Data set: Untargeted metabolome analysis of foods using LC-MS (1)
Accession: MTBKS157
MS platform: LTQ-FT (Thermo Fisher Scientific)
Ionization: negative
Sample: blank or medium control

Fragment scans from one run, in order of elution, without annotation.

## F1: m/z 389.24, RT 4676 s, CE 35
# above 60% of base peak
371.35
# 25-60%
275.20 261.23 289.21 303.38
# 5-25%
353.27 315.26 370.31 247.18 204.99 219.19 191.04 345.18 373.44 233.15 287.09 237.60 301.31

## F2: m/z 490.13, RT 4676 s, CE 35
# above 60% of base peak
454.25
# 5-25%
455.33 471.87
# below 5%
446.36

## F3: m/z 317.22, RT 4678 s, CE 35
# above 60% of base peak
299.22

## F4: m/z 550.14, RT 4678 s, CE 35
# above 60% of base peak
454.21 219.86
# 25-60%
514.12
# 5-25%
201.85 240.18 482.23
# below 5%
486.23

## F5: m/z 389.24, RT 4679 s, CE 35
# above 60% of base peak
371.20
# 25-60%
275.26 261.26 247.07 289.23
# 5-25%
301.30 353.33 303.27 171.23 233.01 205.12 373.43 345.17 309.15 219.12 339.32 157.07 329.06

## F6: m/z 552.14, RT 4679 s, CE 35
# above 60% of base peak
456.32 221.90
# 25-60%
516.09 455.33
# 5-25%
219.99 506.21 514.33 533.67 454.25 220.88 507.14 203.90
# below 5%
480.23 537.07 508.28

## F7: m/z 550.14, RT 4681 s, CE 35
# above 60% of base peak
454.20 219.90
# 25-60%
514.20
# 5-25%
201.85 503.77 506.23 532.26 541.19
# below 5%
456.15 512.53

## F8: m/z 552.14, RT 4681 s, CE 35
# above 60% of base peak
456.32 221.89
# 25-60%
455.31 516.20 514.30
# 5-25%
219.85 506.14 203.89 220.78 515.35 454.19 533.57 491.87 404.99
# below 5%
460.34 542.83

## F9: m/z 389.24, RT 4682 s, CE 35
# above 60% of base peak
371.25
# 25-60%
275.25 261.29 247.18 372.27
# 5-25%
289.24 219.13 233.23 342.95 273.21 353.32 171.02 346.35 373.36 205.08 301.29 259.21 143.39

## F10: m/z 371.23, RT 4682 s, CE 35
# above 60% of base peak
353.22
# 5-25%
355.09 327.21 335.35 148.98
# below 5%
325.02

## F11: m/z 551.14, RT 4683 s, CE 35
# above 60% of base peak
219.89 454.28
# 25-60%
455.21 514.37 515.38
# 5-25%
201.88 504.94 533.27
# below 5%
202.79

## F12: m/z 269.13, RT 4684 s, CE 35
# above 60% of base peak
251.20
# 25-60%
225.21
# 5-25%
207.15 241.07 169.30
# below 5%
205.07

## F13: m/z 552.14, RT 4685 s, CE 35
# above 60% of base peak
456.27 221.86
# 25-60%
516.03 455.16
# 5-25%
514.29 219.83 508.38 203.94 506.26 533.59 201.76 220.83 507.37 463.25
# below 5%
505.34

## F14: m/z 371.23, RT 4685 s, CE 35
# above 60% of base peak
353.33
# 5-25%
355.19 327.10 223.07
# below 5%
148.94

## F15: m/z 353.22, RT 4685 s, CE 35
# above 60% of base peak
335.23
# 5-25%
337.30 259.22 182.97 309.38
# below 5%
307.25

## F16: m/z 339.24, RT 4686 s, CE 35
# above 60% of base peak
321.27
# 5-25%
323.22 183.00 295.27 322.10

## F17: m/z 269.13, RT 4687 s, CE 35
# above 60% of base peak
251.10
# 25-60%
225.18
# 5-25%
207.08 223.19 227.07 98.85 128.91 210.99
# below 5%
213.15 184.86

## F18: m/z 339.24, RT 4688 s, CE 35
# above 60% of base peak
321.29
# 5-25%
323.32 183.07 295.13 183.83
# below 5%
322.04

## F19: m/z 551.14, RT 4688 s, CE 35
# above 60% of base peak
219.93 454.16
# 25-60%
455.33
# 5-25%
515.39 514.29 201.88 533.46 506.56 220.97 507.29 283.52 532.71 505.29 365.21 459.45
# below 5%
446.19 522.37

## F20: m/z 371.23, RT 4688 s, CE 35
# above 60% of base peak
353.35
# 5-25%
327.15 335.06 355.17
# below 5%
271.24 325.23

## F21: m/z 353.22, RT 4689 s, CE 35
# above 60% of base peak
335.24
# 25-60%
337.33
# 5-25%
259.11 308.98 316.02 257.32 317.04
# below 5%
306.98

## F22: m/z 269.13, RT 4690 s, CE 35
# above 60% of base peak
251.19 225.22
# 25-60%
207.23
# 5-25%
249.32 197.16 205.32 223.01 128.82 211.12
# below 5%
226.81 185.07 233.21 241.44 163.10

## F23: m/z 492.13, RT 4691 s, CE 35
# above 60% of base peak
456.24
# 25-60%
454.23 455.19
# below 5%
445.49 434.56 473.49 446.44

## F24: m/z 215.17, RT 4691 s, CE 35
# above 60% of base peak
197.13
# 25-60%
171.04
# 5-25%
169.00 153.01 109.07 127.21
# below 5%
155.37 198.95

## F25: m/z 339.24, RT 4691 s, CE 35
# above 60% of base peak
321.27
# 25-60%
323.32 183.00
# 5-25%
294.95 339.28 183.99

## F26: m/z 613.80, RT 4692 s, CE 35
# above 60% of base peak
460.22 577.54 546.26 610.00 567.74
# 25-60%
570.47 575.19 585.27 590.68 595.49 502.46 498.54 552.35 566.92 553.32 315.30 295.22 402.01

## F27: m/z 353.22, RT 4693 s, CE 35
# above 60% of base peak
335.28
# 5-25%
337.27 259.28 315.75 241.33 317.03 309.31

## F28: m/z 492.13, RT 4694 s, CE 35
# above 60% of base peak
456.11
# 25-60%
454.16
# 5-25%
445.29 473.42

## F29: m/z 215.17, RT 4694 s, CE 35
# above 60% of base peak
197.12 171.16
# 25-60%
169.25 198.92 153.14
# 5-25%
128.98 200.81 74.98 92.86 181.00 186.97 173.07 215.50
# below 5%
143.04 179.12 185.47 177.24

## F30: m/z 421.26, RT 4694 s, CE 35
# above 60% of base peak
325.41 357.31 403.33
# 25-60%
374.83 353.34 385.01 375.45 377.18
# 5-25%
326.21 402.65 339.26 351.32 386.25 404.32 405.04 267.31 272.93 279.39

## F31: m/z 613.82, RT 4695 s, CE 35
# above 60% of base peak
595.75 545.11
# 25-60%
567.02 578.82 536.57 531.53 517.20 446.07 348.00 540.72 577.29 596.79 542.06
# 5-25%
178.00 570.90 568.17 245.26 467.75

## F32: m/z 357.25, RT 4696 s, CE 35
# above 60% of base peak
339.30
# 5-25%
341.42 313.26
# below 5%
285.37 271.29 323.31

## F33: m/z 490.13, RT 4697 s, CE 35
# above 60% of base peak
454.19
# 5-25%
472.24 443.26
# below 5%
455.22 452.16 471.23 444.12 472.89

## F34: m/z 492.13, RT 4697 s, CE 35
# above 60% of base peak
456.28 454.31
# 25-60%
455.51
# 5-25%
445.53 474.25 446.37 357.59
# below 5%
457.39 473.45

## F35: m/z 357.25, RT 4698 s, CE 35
# above 60% of base peak
341.25
# 5-25%
343.29 342.59

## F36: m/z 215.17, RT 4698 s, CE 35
# above 60% of base peak
197.06 171.18 169.23
# 25-60%
198.92
# 5-25%
152.94 200.07 92.78 171.99 200.88 77.18 183.30 127.06 113.00

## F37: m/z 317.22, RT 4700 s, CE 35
# above 60% of base peak
299.24

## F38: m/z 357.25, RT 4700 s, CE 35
# above 60% of base peak
339.28
# 5-25%
341.33 323.31
# below 5%
340.14 271.36 321.25

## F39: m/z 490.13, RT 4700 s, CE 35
# above 60% of base peak
454.18
# 5-25%
472.28 452.09
# below 5%
444.17

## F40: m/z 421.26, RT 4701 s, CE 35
# above 60% of base peak
403.26 357.45 325.29
# 25-60%
339.27 385.14 375.16 386.30 377.00
# 5-25%
285.43 415.46 384.18 361.29 271.14 421.21 369.19 341.42 251.23 383.54

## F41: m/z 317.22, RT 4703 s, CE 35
# above 60% of base peak
299.23

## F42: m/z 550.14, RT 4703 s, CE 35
# above 60% of base peak
454.17 219.87
# 25-60%
514.25
# 5-25%
201.89 503.93
# below 5%
531.49

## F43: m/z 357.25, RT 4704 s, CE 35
# above 60% of base peak
339.27
# 5-25%
341.32 323.32

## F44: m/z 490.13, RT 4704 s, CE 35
# above 60% of base peak
454.20
# below 5%
472.32 444.16

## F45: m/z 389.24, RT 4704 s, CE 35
# above 60% of base peak
371.23
# 25-60%
289.13 275.30 247.13 233.09
# 5-25%
303.28 315.17 261.34 373.57 205.14 343.07 229.05 321.17 295.36 271.33 372.37 325.27 185.21

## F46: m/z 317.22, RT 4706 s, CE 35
# above 60% of base peak
299.33

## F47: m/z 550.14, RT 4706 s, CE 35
# above 60% of base peak
454.29 219.90
# 25-60%
201.83
# 5-25%
514.41 513.79 503.93
# below 5%
505.20 532.35

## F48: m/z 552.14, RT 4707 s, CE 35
# above 60% of base peak
456.32 221.87
# 5-25%
516.13 533.80 514.25 219.78 455.29 506.17 454.22 201.83 203.86 515.21 534.40 489.44 507.36
# below 5%
278.36 299.19

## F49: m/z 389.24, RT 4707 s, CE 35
# above 60% of base peak
371.30
# 25-60%
289.25 275.26
# 5-25%
343.44 247.12 353.41 329.40 261.16 233.13 303.28 219.16 374.18 315.22 373.32 245.43 205.13 173.23 355.23

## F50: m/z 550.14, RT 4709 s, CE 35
# above 60% of base peak
454.29 219.86
# 25-60%
514.35
# 5-25%
201.80 504.32 531.41
# below 5%
532.34 453.67

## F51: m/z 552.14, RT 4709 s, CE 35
# above 60% of base peak
456.22 221.87
# 25-60%
515.87
# 5-25%
534.68 219.97 455.21 454.34 203.77 533.63 514.28 503.84 484.28 507.74
# below 5%
506.35

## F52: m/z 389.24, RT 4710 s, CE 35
# above 60% of base peak
371.30 289.25 275.24
# 25-60%
247.28 233.10
# 5-25%
329.38 157.15 219.05 315.39 372.48 261.39 303.31 373.42 343.11 353.36 152.96 327.39 172.88

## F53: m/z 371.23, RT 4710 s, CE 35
# above 60% of base peak
353.26
# 5-25%
325.20 327.25
# below 5%
283.12

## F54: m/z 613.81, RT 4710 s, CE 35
# above 60% of base peak
596.53 522.31 595.10 568.51
# 25-60%
417.23 567.02 575.08 577.40 541.09 517.09 599.27 586.32 386.85 595.79
# 5-25%
419.57 339.37 525.19 571.26

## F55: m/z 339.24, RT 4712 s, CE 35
# above 60% of base peak
321.29
# 25-60%
323.23
# 5-25%
182.96 295.12
# below 5%
184.02

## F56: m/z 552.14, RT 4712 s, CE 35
# above 60% of base peak
456.27
# 25-60%
221.91 454.41
# 5-25%
516.23 299.26 515.23 534.23 455.14 535.57 219.90 221.30 203.99 193.81 444.09 382.04 506.32 505.52 285.22

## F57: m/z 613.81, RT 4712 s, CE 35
# above 60% of base peak
596.31 595.40 570.71 567.14
# 25-60%
497.13 568.04 429.62 309.20 566.11 455.68 544.00
# 5-25%
577.42 539.95 313.42 568.94 533.78 532.12 542.36

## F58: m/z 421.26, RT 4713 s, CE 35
# above 60% of base peak
403.22
# 25-60%
375.22 357.35
# 5-25%
377.16 372.96 385.32 386.14 332.05 339.32 325.71 378.03 361.12 406.20 393.06 404.22 309.57 316.36
# below 5%
415.11

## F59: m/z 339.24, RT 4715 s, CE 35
# above 60% of base peak
321.24
# 5-25%
182.96 323.26 295.26 291.35

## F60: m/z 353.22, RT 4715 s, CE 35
# above 60% of base peak
335.22
# 5-25%
337.26 259.21 309.30 336.12
# below 5%
311.22 325.31 277.41
